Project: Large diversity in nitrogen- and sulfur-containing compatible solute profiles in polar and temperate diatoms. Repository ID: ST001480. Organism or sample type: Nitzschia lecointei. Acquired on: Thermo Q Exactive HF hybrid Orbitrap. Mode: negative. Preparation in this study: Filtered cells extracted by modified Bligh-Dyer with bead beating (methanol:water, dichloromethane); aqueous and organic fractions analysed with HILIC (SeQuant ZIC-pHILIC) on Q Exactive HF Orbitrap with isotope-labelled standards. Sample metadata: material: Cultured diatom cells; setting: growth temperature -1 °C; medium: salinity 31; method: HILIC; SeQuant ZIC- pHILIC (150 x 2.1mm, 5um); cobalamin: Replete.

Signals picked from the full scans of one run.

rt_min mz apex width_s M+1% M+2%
19.39 89.013 1.9e5 9 - -
19.39 196.063 1.3e5 7 - -
19.39 89.023 1.2e5 11 - -
19.39 174.067 1.2e5 11 - -
19.39 184.062 1.1e5 17 - -
19.41 139.050 1.5e5 9 - -
19.41 296.883 1.4e5 9 - -
19.41 112.984 9.7e4 6 - -
19.43 190.918 1.1e5 12 - -
19.44 112.998 1.3e5 13 - -
19.44 185.083 1.1e5 9 - -
19.47 84.019 1.2e5 5 - -
19.47 228.089 1.1e5 6 - -
19.49 61.005 2.0e5 19 - -
19.49 60.974 1.9e5 6 - -
19.49 196.935 1.5e5 15 - -
19.49 115.003 1.4e5 22 - -
19.51 67.029 3.0e5 5 - -
19.51 61.010 1.9e5 12 - -
19.51 94.004 1.8e5 5 - -
19.51 72.992 1.6e5 21 - -
19.52 73.028 1.3e5 9 - -
19.54 61.027 3.2e5 17 - -
19.54 201.078 1.7e5 10 - -
19.57 101.060 1.2e5 15 - -
19.58 213.088 1.4e5 10 - -
19.58 91.021 1.2e5 7 - -
19.58 85.028 1.1e5 11 - -
19.62 214.082 2.2e5 8 - -
19.63 61.115 5.6e5 27 - -
19.63 60.869 5.6e5 14 - -
19.63 64.000 1.7e5 11 - -
19.63 235.905 1.3e5 6 - -
19.65 149.046 4.0e5 11 - -
19.65 137.035 3.1e5 19 - -
19.65 227.480 2.2e5 40 - -
19.65 140.046 2.2e5 26 - -
19.65 96.056 1.9e5 27 - -
19.65 150.030 1.8e5 34 - -
19.65 74.993 1.5e5 14 - -
19.65 112.039 1.5e5 21 - -
19.65 117.019 1.2e5 14 - -
19.65 255.901 1.1e5 9 - -
19.66 124.051 5.9e5 8 - -
19.66 138.066 5.8e5 9 - -
19.66 82.040 5.6e5 28 - -
19.66 107.043 5.4e5 37 - -
19.66 110.035 5.4e5 19 - -
19.66 111.055 5.0e5 10 - -
19.66 97.040 4.4e5 15 - -
19.66 108.019 4.3e5 18 - -
19.66 111.019 4.1e5 5 - -
19.66 116.024 3.9e5 11 - -
19.66 177.078 3.7e5 11 - -
19.66 202.073 3.4e5 11 - -
19.66 61.017 3.3e5 37 - -
19.66 152.046 3.0e5 13 - -
19.66 146.035 2.9e5 10 - -
19.66 164.046 2.8e5 31 - -
19.66 113.035 2.5e5 19 - -
19.66 139.051 2.4e5 10 - -
19.66 100.039 2.3e5 8 - -
19.66 228.089 2.2e5 11 - -
19.66 123.019 2.2e5 26 - -
19.66 178.062 2.1e5 12 - -
19.66 193.073 2.1e5 21 - -
19.66 94.004 2.1e5 11 - -
19.66 60.967 1.9e5 11 - -
19.66 210.078 1.9e5 15 - -
19.66 84.019 1.9e5 18 - -
19.66 127.050 1.8e5 26 - -
19.66 203.094 1.7e5 9 - -
19.66 147.030 1.6e5 10 - -
19.66 165.078 1.6e5 25 - -
19.66 89.023 1.5e5 30 - -
19.66 138.030 1.5e5 32 - -
19.66 76.987 1.3e5 11 - -
19.66 135.030 1.3e5 10 - -
19.66 156.056 1.2e5 12 - -
19.66 137.046 1.2e5 23 - -
19.66 119.060 1.2e5 14 - -
19.66 204.089 1.1e5 19 - -
19.66 166.957 1.1e5 17 - -
19.68 264.899 1.7e5 17 - -
19.70 141.001 1.6e5 48 - -
19.70 158.047 1.2e5 6 - -
19.70 94.992 1.1e5 8 - -
19.71 107.024 6.0e5 21 - -
19.71 90.009 5.2e5 10 - -
19.71 121.040 5.1e5 19 - -
19.71 172.062 4.0e5 11 - -
19.71 146.072 2.9e5 17 - -
19.71 120.019 2.3e5 10 - -
19.71 185.083 2.1e5 6 - -
19.71 108.056 2.0e5 23 - -
19.71 201.078 1.9e5 14 - -
19.71 72.008 1.8e5 13 - -
19.71 179.057 1.7e5 9 - -
19.71 191.094 1.4e5 28 - -
19.71 133.059 1.3e5 29 - -
